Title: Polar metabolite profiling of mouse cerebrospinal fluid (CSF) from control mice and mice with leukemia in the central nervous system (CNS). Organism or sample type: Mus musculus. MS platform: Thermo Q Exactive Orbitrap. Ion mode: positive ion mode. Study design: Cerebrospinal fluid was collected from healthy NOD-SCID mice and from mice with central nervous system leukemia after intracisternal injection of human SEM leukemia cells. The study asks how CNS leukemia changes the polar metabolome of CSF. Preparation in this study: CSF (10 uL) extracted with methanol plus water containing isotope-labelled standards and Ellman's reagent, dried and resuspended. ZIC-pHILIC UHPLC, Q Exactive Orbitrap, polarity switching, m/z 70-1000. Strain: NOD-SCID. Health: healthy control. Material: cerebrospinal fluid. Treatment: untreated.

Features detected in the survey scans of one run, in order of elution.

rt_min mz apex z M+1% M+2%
5.74 320.097 6.5e5 - - -
5.74 188.055 6.4e5 - - -
5.74 199.071 6.4e5 - - -
5.74 301.102 6.1e5 - - -
5.74 278.086 6.0e5 - - -
5.74 238.092 5.0e5 - - -
5.74 100.112 4.0e5 - - -
5.74 312.070 4.0e5 - - -
5.74 269.076 3.6e5 - - -
5.74 340.113 3.3e5 - - -
5.74 279.089 3.3e5 - - -
5.74 288.071 3.2e5 - - -
5.74 207.105 3.1e5 - - -
5.74 298.091 3.1e5 - - -
5.74 303.070 3.0e5 - - -
5.74 246.060 2.9e5 - - -
5.74 118.127 2.9e5 - - -
5.74 350.107 2.4e5 - - -
5.74 329.097 2.4e5 - - -
5.74 299.087 2.4e5 - - -
5.74 288.082 2.3e5 - - -
5.74 270.060 2.3e5 - - -
5.74 193.083 2.2e5 - - -
5.74 299.075 2.1e5 - - -
5.74 108.044 2.1e5 - - -
5.74 521.042 1.9e5 - - -
5.77 385.087 2.1e6 1 17 -
5.77 245.076 1.3e6 - - -
5.77 285.107 1.3e6 1 12 -
5.77 157.061 1.3e6 - - -
5.77 352.123 1.1e6 - - -
5.77 337.030 1.0e6 - - -
5.77 244.081 9.4e5 - - -
5.77 316.102 9.1e5 - - -
5.77 230.065 9.0e5 - - -
5.77 275.087 8.8e5 - - -
5.77 200.091 6.3e5 - - -
5.77 286.055 6.2e5 - - -
5.77 256.081 6.1e5 - - -
5.77 192.077 5.5e5 - - -
